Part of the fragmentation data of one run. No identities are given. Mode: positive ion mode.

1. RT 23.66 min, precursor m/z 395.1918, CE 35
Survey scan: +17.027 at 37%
mz_values: [311.060, 313.058, 322.888, 327.377, 328.227, 335.093, 337.048, 338.234, 339.073, 363.250, 365.172, 367.130, 374.114, 376.934, 378.844, 379.950, 381.023, 391.077]
intensity_values: [0.154, 0.080, 0.078, 0.096, 0.120, 0.085, 0.198, 0.080, 0.096, 0.070, 0.364, 0.112, 0.084, 0.161, 0.958, 1.000, 0.802, 0.101]

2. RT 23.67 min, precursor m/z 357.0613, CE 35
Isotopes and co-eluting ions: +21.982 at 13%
mz_values: [325.059, 339.097, 340.985]
intensity_values: [0.102, 1.000, 0.133]

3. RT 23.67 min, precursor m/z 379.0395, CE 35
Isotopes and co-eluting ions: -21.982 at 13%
mz_values: [309.965, 310.963]
intensity_values: [0.340, 1.000]

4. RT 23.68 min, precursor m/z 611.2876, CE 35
mz_values: [195.086, 196.116, 236.147, 365.253, 366.261, 368.179, 369.182, 397.269, 398.271, 399.302, 436.250, 437.228, 448.246, 449.245, 450.327, 578.289, 579.296, 593.340]
intensity_values: [0.118, 0.045, 0.056, 0.069, 0.109, 0.062, 0.090, 0.395, 1.000, 0.131, 0.062, 0.133, 0.379, 0.911, 0.177, 0.269, 0.082, 0.051]

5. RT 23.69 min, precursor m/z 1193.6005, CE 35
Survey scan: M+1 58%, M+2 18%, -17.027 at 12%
mz_values: [415.199, 528.963, 755.189, 763.505, 805.184, 969.116, 1013.381, 1025.198, 1134.980, 1148.460]
intensity_values: [0.287, 0.201, 0.426, 0.549, 0.298, 0.436, 0.776, 0.521, 0.120, 1.000]

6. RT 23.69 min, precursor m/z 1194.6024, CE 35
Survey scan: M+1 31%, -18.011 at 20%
mz_values: [386.306, 399.301, 415.160, 577.046, 671.018, 684.513, 704.906, 723.233, 811.418, 856.072, 886.750, 901.262, 977.273, 997.254, 1012.938, 1030.774, 1046.493, 1059.901]
intensity_values: [0.551, 0.269, 1.000, 0.436, 0.387, 0.841, 0.515, 0.738, 0.646, 0.281, 0.667, 0.274, 0.457, 0.403, 0.750, 0.344, 0.307, 0.273]

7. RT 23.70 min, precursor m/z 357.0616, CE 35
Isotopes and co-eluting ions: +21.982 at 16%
mz_values: [325.037, 339.025, 340.919]
intensity_values: [0.107, 1.000, 0.141]

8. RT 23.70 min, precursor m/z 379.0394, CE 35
mz_values: [310.029, 310.987]
intensity_values: [0.372, 1.000]

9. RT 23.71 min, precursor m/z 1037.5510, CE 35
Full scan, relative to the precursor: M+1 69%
mz_values: [875.174, 935.520, 955.766, 1001.295]
intensity_values: [0.263, 0.574, 1.000, 0.594]

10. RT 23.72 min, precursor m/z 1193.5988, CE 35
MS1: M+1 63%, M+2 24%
mz_values: [577.484, 611.703, 687.034, 757.377, 866.145, 1031.324, 1086.448, 1160.154]
intensity_values: [1.000, 0.203, 0.528, 0.155, 0.420, 0.461, 0.529, 0.694]

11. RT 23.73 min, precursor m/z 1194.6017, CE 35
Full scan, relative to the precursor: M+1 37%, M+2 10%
mz_values: [396.808, 397.419, 415.417, 418.167, 577.369, 601.357, 609.700, 641.407, 687.113, 723.353, 739.332, 780.778, 797.511, 849.416, 869.155, 885.286, 1031.158, 1046.968]
intensity_values: [0.113, 0.153, 0.558, 0.133, 1.000, 0.205, 0.136, 0.141, 0.217, 0.485, 0.304, 0.150, 0.156, 0.187, 0.490, 0.348, 0.410, 0.157]

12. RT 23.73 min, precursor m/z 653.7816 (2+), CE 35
mz_values: [287.195, 421.552, 441.231, 442.226, 488.626, 491.027, 492.155, 561.598, 563.484, 567.957, 591.239, 607.269, 608.152, 609.179, 622.228, 635.281, 636.211, 642.403]
intensity_values: [0.309, 0.261, 0.394, 0.488, 0.296, 0.313, 1.000, 0.398, 0.263, 0.287, 0.273, 0.540, 0.449, 0.293, 0.613, 0.876, 0.470, 0.267]

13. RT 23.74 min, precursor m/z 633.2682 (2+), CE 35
mz_values: [219.110, 372.078, 385.688, 413.153, 414.110, 488.215, 503.153, 504.108, 542.662, 543.262, 550.671, 558.209, 587.156, 614.324, 615.186, 617.991, 619.131, 708.080]
intensity_values: [0.197, 0.091, 0.091, 0.156, 0.208, 0.093, 0.453, 1.000, 0.910, 0.291, 0.159, 0.146, 0.370, 0.248, 0.414, 0.548, 0.177, 0.089]

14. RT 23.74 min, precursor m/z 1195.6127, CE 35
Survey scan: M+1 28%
mz_values: [416.326, 544.490, 578.508, 688.237, 722.913, 724.364, 732.690, 740.240, 763.842, 767.055, 919.236, 1032.011, 1033.183, 1048.569, 1084.042, 1104.758, 1151.652, 1176.583]
intensity_values: [1.000, 0.275, 0.309, 0.357, 0.271, 0.342, 0.403, 0.481, 0.267, 0.427, 0.594, 0.293, 0.315, 0.390, 0.571, 0.502, 0.745, 0.518]

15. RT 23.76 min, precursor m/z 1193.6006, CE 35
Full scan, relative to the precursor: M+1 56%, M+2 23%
mz_values: [1077.664]
intensity_values: [1.000]

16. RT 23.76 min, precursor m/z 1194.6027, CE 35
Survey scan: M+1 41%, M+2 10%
mz_values: [377.264, 397.232, 415.469, 433.196, 559.390, 577.325, 579.437, 619.224, 722.705, 723.414, 739.301, 884.522, 885.421, 995.111, 1013.048, 1031.393, 1047.712, 1157.515]
intensity_values: [0.305, 0.222, 0.678, 0.588, 0.188, 1.000, 0.203, 0.245, 0.584, 0.817, 0.635, 0.336, 0.421, 0.332, 0.354, 0.755, 0.228, 0.280]

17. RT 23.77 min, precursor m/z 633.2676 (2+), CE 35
mz_values: [219.202, 372.107, 413.247, 414.182, 471.026, 502.959, 504.049, 542.618, 543.300, 550.696, 558.119, 573.149, 586.807, 589.160, 614.352, 615.280, 618.067, 618.931]
intensity_values: [0.113, 0.112, 0.096, 0.181, 0.110, 0.418, 1.000, 0.368, 0.211, 0.114, 0.356, 0.120, 0.262, 0.092, 0.201, 0.373, 0.586, 0.159]

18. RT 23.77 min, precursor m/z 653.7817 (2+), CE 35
mz_values: [195.067, 287.058, 442.315, 477.206, 478.144, 491.096, 525.083, 533.004, 548.465, 572.640, 607.331, 609.335, 620.222, 622.212, 635.180, 638.002, 640.433, 810.482]
intensity_values: [0.403, 0.474, 0.766, 0.570, 0.434, 0.558, 0.358, 0.457, 0.480, 0.382, 0.400, 0.452, 0.480, 0.371, 1.000, 0.348, 0.446, 0.402]

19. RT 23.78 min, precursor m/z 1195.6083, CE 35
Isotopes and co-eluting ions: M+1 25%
mz_values: [411.222, 416.223, 446.963, 525.802, 577.293, 578.237, 706.169, 724.341, 738.944, 778.373, 884.386, 891.254, 951.725, 953.538, 960.208, 990.970, 1013.806, 1032.468]
intensity_values: [0.189, 0.104, 0.113, 0.104, 0.192, 1.000, 0.118, 0.264, 0.166, 0.166, 0.148, 0.231, 0.193, 0.212, 0.254, 0.101, 0.114, 0.898]

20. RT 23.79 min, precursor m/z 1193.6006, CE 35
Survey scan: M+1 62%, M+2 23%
mz_values: [885.423, 1026.355, 1031.175]
intensity_values: [0.453, 1.000, 0.900]

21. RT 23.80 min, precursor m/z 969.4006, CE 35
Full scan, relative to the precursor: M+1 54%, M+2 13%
mz_values: [480.087, 492.239, 613.185, 636.104, 645.042, 664.243, 757.174, 775.160, 789.178, 807.020, 814.264, 828.197, 915.199, 919.175, 933.194, 937.161, 950.665, 951.373]
intensity_values: [0.050, 0.291, 0.153, 0.094, 1.000, 0.050, 0.304, 0.261, 0.755, 0.656, 0.063, 0.051, 0.068, 0.290, 0.076, 0.413, 0.135, 0.421]

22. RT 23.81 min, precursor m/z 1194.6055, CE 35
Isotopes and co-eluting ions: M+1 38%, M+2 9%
mz_values: [379.274, 415.245, 433.057, 559.264, 569.256, 616.974, 672.430, 705.244, 721.601, 723.197, 725.379, 806.828, 884.994, 885.637, 1010.069, 1031.965, 1129.271, 1161.992]
intensity_values: [0.233, 0.451, 0.545, 0.192, 0.395, 0.269, 0.198, 0.196, 0.660, 1.000, 0.180, 0.272, 0.525, 0.459, 0.513, 0.216, 0.547, 0.457]

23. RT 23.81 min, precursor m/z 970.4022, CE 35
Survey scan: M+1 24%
mz_values: [492.216, 613.290, 636.300, 645.097, 646.167, 757.224, 758.255, 775.246, 789.159, 790.156, 807.035, 807.974, 919.231, 920.351, 937.189, 938.318, 951.158, 952.122]
intensity_values: [0.332, 0.144, 0.060, 1.000, 0.183, 0.157, 0.065, 0.254, 0.475, 0.114, 0.915, 0.122, 0.219, 0.134, 0.405, 0.196, 0.430, 0.142]

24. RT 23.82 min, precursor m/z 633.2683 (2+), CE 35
mz_values: [413.252, 414.192, 470.611, 502.928, 503.991, 512.167, 527.647, 529.751, 542.715, 543.778, 550.639, 558.168, 577.617, 586.805, 614.385, 615.229, 617.940, 624.476]
intensity_values: [0.129, 0.089, 0.073, 0.156, 1.000, 0.093, 0.102, 0.093, 0.360, 0.109, 0.076, 0.298, 0.095, 0.383, 0.134, 0.352, 0.337, 0.173]

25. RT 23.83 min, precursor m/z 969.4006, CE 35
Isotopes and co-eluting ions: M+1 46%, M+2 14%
mz_values: [492.316, 613.088, 636.273, 644.644, 645.265, 757.312, 770.758, 775.014, 789.185, 806.552, 807.198, 814.210, 893.235, 919.284, 923.299, 936.680, 937.317, 951.337]
intensity_values: [0.542, 0.254, 0.093, 0.248, 1.000, 0.291, 0.124, 0.253, 0.708, 0.131, 0.540, 0.085, 0.070, 0.522, 0.152, 0.080, 0.639, 0.530]

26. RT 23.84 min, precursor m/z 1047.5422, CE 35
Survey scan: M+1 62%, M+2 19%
mz_values: [397.329, 415.301, 559.218, 561.316, 577.244, 723.197, 885.060]
intensity_values: [0.251, 1.000, 0.057, 0.061, 0.203, 0.070, 0.084]

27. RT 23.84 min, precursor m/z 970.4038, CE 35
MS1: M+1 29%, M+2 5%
mz_values: [492.237, 493.205, 613.171, 645.154, 646.222, 757.275, 775.109, 776.295, 789.268, 790.247, 807.097, 808.142, 919.313, 920.275, 937.208, 938.317, 951.244, 952.280]
intensity_values: [0.438, 0.198, 0.229, 1.000, 0.642, 0.204, 0.221, 0.170, 0.268, 0.178, 0.591, 0.457, 0.249, 0.245, 0.372, 0.437, 0.242, 0.290]

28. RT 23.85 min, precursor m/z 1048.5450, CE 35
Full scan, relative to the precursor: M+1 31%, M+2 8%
mz_values: [379.227, 397.312, 415.187, 416.330, 543.457, 559.345, 577.388, 578.292, 723.034, 724.237, 739.375, 806.182, 862.557, 885.079, 1033.225]
intensity_values: [0.053, 0.266, 1.000, 0.252, 0.051, 0.102, 0.170, 0.105, 0.095, 0.050, 0.054, 0.085, 0.049, 0.170, 0.062]

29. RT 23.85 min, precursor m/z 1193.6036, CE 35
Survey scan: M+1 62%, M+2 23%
mz_values: [415.301, 602.393, 723.117, 1013.331, 1039.255, 1065.787, 1097.126, 1098.328, 1161.088]
intensity_values: [0.827, 1.000, 0.635, 0.912, 0.539, 0.825, 0.490, 0.206, 0.127]

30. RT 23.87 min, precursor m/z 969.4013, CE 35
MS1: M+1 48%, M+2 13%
mz_values: [432.196, 448.113, 460.221, 492.220, 613.206, 644.687, 645.298, 757.207, 775.208, 789.264, 807.015, 814.197, 846.374, 919.271, 923.292, 933.238, 937.271, 951.272]
intensity_values: [0.084, 0.055, 0.052, 0.466, 0.382, 0.163, 1.000, 0.258, 0.394, 0.209, 0.708, 0.099, 0.065, 0.476, 0.070, 0.052, 0.658, 0.431]

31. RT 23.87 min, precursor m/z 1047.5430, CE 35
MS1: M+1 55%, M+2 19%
mz_values: [397.233, 415.335, 559.191, 577.279, 885.299]
intensity_values: [0.221, 1.000, 0.046, 0.208, 0.062]

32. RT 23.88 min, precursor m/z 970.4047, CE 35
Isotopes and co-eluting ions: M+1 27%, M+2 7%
mz_values: [492.101, 493.193, 613.051, 614.216, 645.063, 646.139, 757.182, 758.300, 775.110, 789.174, 807.017, 808.100, 919.307, 920.280, 937.225, 938.276, 951.150, 952.267]
intensity_values: [0.533, 0.188, 0.255, 0.178, 1.000, 0.527, 0.137, 0.149, 0.235, 0.209, 0.688, 0.429, 0.274, 0.250, 0.527, 0.413, 0.249, 0.235]

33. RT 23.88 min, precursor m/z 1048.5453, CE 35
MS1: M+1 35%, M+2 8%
mz_values: [397.285, 398.256, 415.238, 416.377, 559.243, 577.172, 739.225, 885.409]
intensity_values: [0.195, 0.051, 1.000, 0.180, 0.071, 0.244, 0.051, 0.041]

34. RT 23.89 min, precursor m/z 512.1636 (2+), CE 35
mz_values: [350.040, 421.867, 430.895, 451.478, 482.033, 698.539, 699.249, 861.028]
intensity_values: [0.348, 0.085, 1.000, 0.119, 0.062, 0.120, 0.186, 0.043]

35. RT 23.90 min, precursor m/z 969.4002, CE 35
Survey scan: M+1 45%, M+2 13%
mz_values: [368.926, 448.235, 460.028, 480.111, 492.192, 613.054, 645.118, 757.346, 775.253, 789.200, 807.088, 919.357, 923.429, 937.148, 951.212]
intensity_values: [0.051, 0.045, 0.099, 0.044, 0.357, 0.230, 1.000, 0.294, 0.191, 0.249, 0.807, 0.435, 0.067, 0.431, 0.260]

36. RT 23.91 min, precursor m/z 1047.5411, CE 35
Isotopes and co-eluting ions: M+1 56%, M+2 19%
mz_values: [379.393, 397.320, 413.395, 415.247, 577.304, 723.087, 885.316, 1011.335]
intensity_values: [0.088, 0.233, 0.047, 1.000, 0.271, 0.050, 0.075, 0.053]

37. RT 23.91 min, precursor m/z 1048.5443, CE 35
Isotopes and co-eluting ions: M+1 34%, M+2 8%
mz_values: [397.324, 415.268, 416.442, 559.229, 577.224, 884.758]
intensity_values: [0.213, 1.000, 0.091, 0.073, 0.273, 0.048]

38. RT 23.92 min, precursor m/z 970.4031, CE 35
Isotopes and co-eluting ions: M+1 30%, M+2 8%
mz_values: [492.100, 493.217, 613.105, 645.125, 646.073, 757.262, 758.326, 775.201, 776.273, 789.172, 790.118, 807.112, 808.055, 919.345, 937.150, 938.272, 951.169, 952.265]
intensity_values: [0.578, 0.143, 0.278, 1.000, 0.443, 0.212, 0.126, 0.307, 0.160, 0.275, 0.150, 1.000, 0.293, 0.240, 0.430, 0.308, 0.408, 0.193]

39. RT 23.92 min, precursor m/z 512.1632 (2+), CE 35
mz_values: [350.045, 371.219, 421.565, 422.228, 430.854, 431.750, 451.229, 452.111, 467.214, 482.012, 496.857, 667.273, 698.415, 699.115]
intensity_values: [0.347, 0.055, 0.089, 0.158, 1.000, 0.042, 0.074, 0.056, 0.051, 0.052, 0.048, 0.058, 0.117, 0.279]

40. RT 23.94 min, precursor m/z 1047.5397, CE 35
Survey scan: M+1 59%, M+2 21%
mz_values: [397.285, 413.346, 415.299, 577.238, 885.213, 1011.481]
intensity_values: [0.222, 0.046, 1.000, 0.104, 0.045, 0.060]

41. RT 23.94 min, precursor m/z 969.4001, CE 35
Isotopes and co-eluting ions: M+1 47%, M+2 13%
mz_values: [416.223, 492.112, 522.228, 613.236, 645.049, 654.286, 738.943, 757.269, 775.273, 779.211, 789.114, 807.101, 814.291, 846.407, 887.541, 919.201, 937.238, 951.123]
intensity_values: [0.086, 0.453, 0.063, 0.231, 1.000, 0.083, 0.092, 0.388, 0.430, 0.072, 0.809, 0.830, 0.126, 0.116, 0.071, 0.768, 0.922, 0.812]

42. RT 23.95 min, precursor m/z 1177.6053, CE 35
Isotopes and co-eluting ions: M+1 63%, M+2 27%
mz_values: [557.543, 612.621, 1133.496, 1147.105, 1158.866]
intensity_values: [1.000, 0.570, 0.229, 0.984, 0.485]

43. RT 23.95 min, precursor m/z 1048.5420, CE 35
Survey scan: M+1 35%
mz_values: [397.307, 397.984, 413.325, 415.245, 416.313, 559.059, 560.107, 577.058, 578.179, 724.592, 885.096]
intensity_values: [0.276, 0.070, 0.045, 1.000, 0.419, 0.072, 0.047, 0.090, 0.075, 0.090, 0.053]

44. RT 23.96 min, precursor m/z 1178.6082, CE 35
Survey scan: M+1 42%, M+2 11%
mz_values: [401.076, 415.174, 507.386, 525.144, 577.238, 579.469, 669.318, 687.272, 705.172, 723.309, 739.256, 832.928, 835.287, 869.434, 886.007, 910.729, 1031.159, 1123.575]
intensity_values: [0.129, 0.696, 0.223, 0.174, 0.691, 0.271, 0.138, 0.248, 0.155, 1.000, 0.147, 0.208, 0.117, 0.425, 0.166, 0.148, 0.111, 0.121]

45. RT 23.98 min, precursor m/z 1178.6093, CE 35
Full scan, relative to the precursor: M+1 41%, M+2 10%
mz_values: [379.460, 397.398, 415.309, 433.140, 543.116, 577.288, 579.210, 687.320, 705.284, 723.304, 739.190, 815.230, 833.304, 869.141, 885.331, 1015.123, 1031.442, 1141.253]
intensity_values: [0.098, 0.232, 1.000, 0.120, 0.094, 0.808, 0.123, 0.202, 0.089, 0.660, 0.242, 0.090, 0.109, 0.287, 0.275, 0.100, 0.136, 0.083]

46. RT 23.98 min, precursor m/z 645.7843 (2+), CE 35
mz_values: [327.298, 433.471, 436.070, 437.031, 479.264, 482.535, 492.281, 517.137, 523.716, 555.424, 560.097, 581.135, 599.518, 601.116, 613.205, 622.536, 627.461, 834.349]
intensity_values: [0.176, 0.254, 0.465, 0.144, 0.157, 0.271, 0.511, 0.166, 0.161, 0.238, 0.139, 0.302, 0.158, 0.159, 1.000, 0.199, 0.361, 0.169]

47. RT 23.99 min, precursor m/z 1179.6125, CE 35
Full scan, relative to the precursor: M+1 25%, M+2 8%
mz_values: [494.183, 521.509, 547.328, 560.051, 561.527, 577.010, 577.621, 578.239, 658.335, 724.466, 869.983, 887.186, 960.415, 973.799, 987.113, 1015.729, 1017.305, 1162.054]
intensity_values: [0.456, 0.211, 0.260, 0.439, 0.342, 0.208, 1.000, 0.605, 0.650, 0.365, 0.427, 0.656, 0.435, 0.975, 0.660, 0.717, 0.402, 0.707]

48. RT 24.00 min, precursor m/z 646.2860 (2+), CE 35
mz_values: [361.342, 386.369, 404.363, 427.135, 433.179, 436.319, 475.943, 493.134, 506.043, 517.497, 535.905, 554.109, 588.498, 595.983, 613.995, 614.787, 615.866, 628.341]
intensity_values: [0.187, 0.147, 0.166, 0.147, 0.193, 0.144, 0.542, 0.386, 0.165, 0.267, 0.286, 0.531, 0.153, 0.247, 0.544, 0.143, 0.227, 1.000]

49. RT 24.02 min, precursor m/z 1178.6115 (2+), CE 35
mz_values: [397.326, 415.351, 416.388, 439.485, 543.328, 560.822, 577.337, 579.262, 653.488, 669.427, 687.425, 723.194, 724.282, 739.087, 833.417, 869.001, 885.300, 961.230]
intensity_values: [0.186, 1.000, 0.279, 0.130, 0.152, 0.138, 0.640, 0.182, 0.155, 0.206, 0.205, 0.822, 0.259, 0.145, 0.246, 0.318, 0.273, 0.135]

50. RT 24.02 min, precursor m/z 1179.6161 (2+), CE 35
mz_values: [491.441, 580.272, 688.032, 724.339, 837.610, 868.365, 871.213, 910.872, 1067.276, 1664.750]
intensity_values: [0.203, 0.485, 0.582, 0.257, 1.000, 0.581, 0.323, 0.662, 0.513, 0.460]

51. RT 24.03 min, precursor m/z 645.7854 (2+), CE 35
mz_values: [221.040, 237.276, 312.132, 353.323, 404.985, 421.975, 433.218, 436.261, 491.082, 492.030, 496.142, 504.293, 517.222, 524.115, 610.260, 613.143, 618.360, 628.342]
intensity_values: [0.087, 0.115, 0.092, 0.130, 0.092, 0.108, 0.099, 0.506, 0.203, 0.408, 0.133, 0.146, 0.230, 0.634, 0.129, 1.000, 0.092, 0.118]

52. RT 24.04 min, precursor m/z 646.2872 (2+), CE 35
mz_values: [393.029, 395.190, 401.220, 415.129, 418.262, 455.249, 461.249, 491.080, 523.596, 524.344, 602.254, 610.292, 613.960, 614.584, 628.193, 632.383, 680.728, 758.656]
intensity_values: [0.320, 0.562, 0.298, 0.291, 0.729, 0.589, 0.325, 0.509, 0.733, 0.423, 0.412, 0.298, 1.000, 0.474, 0.629, 0.667, 0.667, 0.610]

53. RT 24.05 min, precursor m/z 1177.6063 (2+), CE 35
mz_values: [485.282, 543.306, 557.579, 659.048, 722.871, 723.540, 1031.306, 1044.402, 1159.222, 1523.224, 1939.232]
intensity_values: [0.536, 0.307, 0.467, 0.323, 0.962, 0.105, 0.446, 0.154, 0.905, 1.000, 0.454]

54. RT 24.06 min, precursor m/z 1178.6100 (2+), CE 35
mz_values: [397.228, 415.308, 543.268, 577.404, 578.158, 670.834, 721.465, 723.257, 724.281, 739.328, 815.097, 833.192, 869.336, 870.181, 885.033, 1016.260, 1140.220, 1141.439]
intensity_values: [0.408, 0.876, 0.181, 1.000, 0.212, 0.151, 0.152, 0.961, 0.486, 0.320, 0.148, 0.155, 0.396, 0.185, 0.256, 0.165, 0.143, 0.240]

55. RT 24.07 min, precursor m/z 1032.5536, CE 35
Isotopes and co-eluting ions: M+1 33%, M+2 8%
mz_values: [397.288, 415.232, 543.388, 577.313, 723.410, 725.029, 869.246, 870.395]
intensity_values: [0.089, 0.470, 0.048, 0.211, 0.111, 0.072, 1.000, 0.233]

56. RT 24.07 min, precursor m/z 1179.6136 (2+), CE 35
mz_values: [579.419, 715.134, 818.115, 870.568, 919.430, 1161.682, 1476.241]
intensity_values: [0.130, 0.088, 0.104, 0.233, 0.309, 1.000, 0.259]

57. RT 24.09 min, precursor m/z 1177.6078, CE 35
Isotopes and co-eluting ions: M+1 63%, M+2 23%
mz_values: [415.380, 433.037, 489.487, 549.440, 723.334, 815.414, 867.506, 1007.984, 1013.116, 1131.060]
intensity_values: [1.000, 0.103, 0.374, 0.223, 0.437, 0.273, 0.235, 0.474, 0.316, 0.121]

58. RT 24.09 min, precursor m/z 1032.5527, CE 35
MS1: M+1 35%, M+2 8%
mz_values: [397.297, 415.208, 416.381, 577.407, 723.164, 724.400, 725.257, 868.462, 869.321, 870.267, 995.261]
intensity_values: [0.065, 0.447, 0.089, 0.179, 0.120, 0.088, 0.050, 0.093, 1.000, 0.450, 0.040]

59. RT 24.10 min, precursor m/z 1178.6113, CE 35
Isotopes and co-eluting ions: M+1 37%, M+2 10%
mz_values: [397.355, 411.416, 415.289, 433.056, 507.596, 525.224, 577.225, 723.403, 739.186, 817.159, 833.354, 869.221, 885.381, 997.332, 1013.255, 1015.188, 1031.254, 1141.297]
intensity_values: [0.119, 0.092, 0.778, 0.170, 0.096, 0.124, 1.000, 0.790, 0.152, 0.087, 0.084, 0.302, 0.265, 0.201, 0.086, 0.168, 0.198, 0.134]

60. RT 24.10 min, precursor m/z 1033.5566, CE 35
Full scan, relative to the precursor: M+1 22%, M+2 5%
mz_values: [378.895, 381.691, 398.363, 415.220, 416.312, 417.288, 577.207, 578.526, 579.316, 632.962, 725.234, 726.131, 727.036, 869.612, 870.823, 871.522, 979.315, 997.121]
intensity_values: [0.050, 0.054, 0.092, 0.538, 0.330, 0.173, 0.180, 0.279, 0.058, 0.068, 0.223, 0.064, 0.091, 0.234, 1.000, 0.984, 0.104, 0.134]

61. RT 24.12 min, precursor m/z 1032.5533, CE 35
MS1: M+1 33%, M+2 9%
mz_values: [379.450, 397.303, 398.443, 415.293, 416.333, 577.287, 578.324, 723.381, 724.395, 725.602, 869.258, 870.355, 996.241]
intensity_values: [0.047, 0.079, 0.069, 0.500, 0.229, 0.247, 0.124, 0.104, 0.146, 0.046, 0.745, 1.000, 0.046]

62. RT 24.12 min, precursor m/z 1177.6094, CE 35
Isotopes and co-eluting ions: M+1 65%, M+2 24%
mz_values: [399.187, 577.546, 721.400, 869.255, 885.468, 913.224, 989.981, 1144.779]
intensity_values: [0.669, 0.186, 0.165, 0.197, 1.000, 0.366, 0.764, 0.245]

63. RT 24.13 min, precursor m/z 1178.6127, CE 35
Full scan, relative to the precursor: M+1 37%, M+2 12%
mz_values: [397.294, 415.303, 455.230, 577.316, 578.623, 670.289, 721.454, 723.162, 724.436, 739.083, 869.061, 869.798, 885.261, 959.534, 980.511, 1015.245, 1104.723, 1123.573]
intensity_values: [0.207, 0.713, 0.102, 1.000, 0.115, 0.101, 0.132, 0.573, 0.256, 0.278, 0.093, 0.096, 0.244, 0.124, 0.265, 0.107, 0.096, 0.146]

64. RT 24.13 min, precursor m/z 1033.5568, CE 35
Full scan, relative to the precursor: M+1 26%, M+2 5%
mz_values: [398.193, 399.275, 415.140, 416.372, 417.339, 470.493, 525.141, 577.384, 578.568, 579.417, 724.367, 725.171, 853.899, 869.275, 870.504, 871.432, 949.700, 997.143]
intensity_values: [0.190, 0.119, 0.342, 0.156, 0.156, 0.052, 0.101, 0.175, 0.222, 0.093, 0.138, 0.264, 0.058, 0.110, 0.467, 1.000, 0.062, 0.066]

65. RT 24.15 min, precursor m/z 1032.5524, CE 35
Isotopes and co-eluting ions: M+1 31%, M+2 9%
mz_values: [379.346, 397.278, 398.252, 415.289, 416.334, 577.423, 578.297, 723.233, 724.311, 725.284, 869.259, 870.273, 996.269]
intensity_values: [0.061, 0.060, 0.049, 0.438, 0.289, 0.163, 0.105, 0.181, 0.179, 0.053, 0.725, 1.000, 0.065]

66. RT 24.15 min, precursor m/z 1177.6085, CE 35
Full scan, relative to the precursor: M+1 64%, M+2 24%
mz_values: [626.909, 861.343, 887.794, 1002.319]
intensity_values: [0.944, 1.000, 0.868, 0.372]

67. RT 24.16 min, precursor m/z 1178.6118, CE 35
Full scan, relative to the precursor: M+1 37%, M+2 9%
mz_values: [415.440, 416.371, 488.896, 526.498, 542.833, 577.411, 687.217, 690.094, 705.993, 723.000, 724.711, 869.529, 885.854, 995.332, 1031.244, 1124.626, 1141.470, 1142.349]
intensity_values: [1.000, 0.353, 0.199, 0.270, 0.210, 0.882, 0.200, 0.258, 0.300, 0.443, 0.210, 0.621, 0.301, 0.314, 0.238, 0.274, 0.321, 0.234]

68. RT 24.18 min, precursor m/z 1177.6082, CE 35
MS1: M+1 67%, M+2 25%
mz_values: [416.485, 577.271, 703.634, 722.827, 778.066, 841.409, 869.408, 923.951, 965.202, 1083.727]
intensity_values: [0.628, 0.245, 0.523, 1.000, 0.340, 0.175, 0.358, 0.350, 0.246, 0.732]

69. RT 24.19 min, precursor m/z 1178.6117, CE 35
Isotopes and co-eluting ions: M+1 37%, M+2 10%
mz_values: [397.366, 415.390, 416.279, 433.147, 525.312, 541.213, 577.172, 578.370, 687.481, 706.441, 723.206, 724.470, 731.060, 739.256, 869.318, 885.201, 1014.795, 1032.560]
intensity_values: [0.273, 0.450, 0.224, 0.201, 0.246, 0.143, 1.000, 0.191, 0.288, 0.161, 0.397, 0.226, 0.144, 0.214, 0.611, 0.257, 0.168, 0.116]

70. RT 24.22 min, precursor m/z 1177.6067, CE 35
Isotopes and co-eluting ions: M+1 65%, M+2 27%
mz_values: [415.195, 439.005, 525.371, 567.407, 573.138, 577.211, 623.816, 686.649, 687.401, 705.420, 757.911, 851.553, 857.465, 905.274, 971.304, 1014.439, 1030.903, 1096.102]
intensity_values: [0.566, 0.166, 0.659, 0.170, 0.227, 1.000, 0.301, 0.507, 0.337, 0.354, 0.231, 0.357, 0.565, 0.190, 0.228, 0.213, 0.302, 0.296]

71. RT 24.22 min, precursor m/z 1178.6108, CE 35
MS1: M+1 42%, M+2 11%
mz_values: [397.342, 411.486, 415.326, 559.414, 577.231, 579.280, 719.320, 723.157, 739.488, 747.308, 789.253, 853.907, 869.316, 870.661, 885.404, 961.606, 1030.793, 1123.401]
intensity_values: [0.289, 0.167, 1.000, 0.121, 0.646, 0.068, 0.067, 0.775, 0.066, 0.075, 0.083, 0.095, 0.217, 0.131, 0.192, 0.204, 0.182, 0.101]

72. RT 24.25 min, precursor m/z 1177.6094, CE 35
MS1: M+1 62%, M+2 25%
mz_values: [491.006, 577.291, 645.260, 669.596, 719.340, 723.573, 833.185, 939.856, 943.444, 961.530, 1015.517, 1071.476, 1131.557, 1158.427]
intensity_values: [0.500, 0.633, 1.000, 0.280, 0.148, 0.202, 0.355, 0.289, 0.180, 0.195, 0.397, 0.226, 0.210, 0.195]

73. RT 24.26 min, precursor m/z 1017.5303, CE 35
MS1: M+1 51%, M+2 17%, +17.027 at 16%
mz_values: [397.238, 415.318, 577.231, 709.191, 711.127, 723.267, 854.787, 855.437, 885.207]
intensity_values: [0.132, 0.898, 0.439, 0.069, 0.044, 0.145, 0.218, 1.000, 0.126]

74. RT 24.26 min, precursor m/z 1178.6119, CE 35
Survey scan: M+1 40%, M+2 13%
mz_values: [411.304, 415.375, 577.351, 579.301, 617.405, 667.382, 723.335, 815.388, 851.548, 868.971, 885.381, 977.381, 1015.446, 1031.217, 1087.920, 1123.606, 1141.224, 1156.105]
intensity_values: [0.179, 0.442, 0.996, 0.376, 0.125, 0.129, 1.000, 0.147, 0.180, 0.495, 0.855, 0.194, 0.167, 0.238, 0.222, 0.155, 0.199, 0.162]

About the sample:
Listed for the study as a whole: Allium tuberosum, Allium fistulosum x Allium tuberosum, Allium fistulosum, blank sample
MS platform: LTQ-FT (Thermo Fisher Scientific)
Sample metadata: cultivar: Nissatonegi; organism: Allium fistulosum; tissue: leaf
Data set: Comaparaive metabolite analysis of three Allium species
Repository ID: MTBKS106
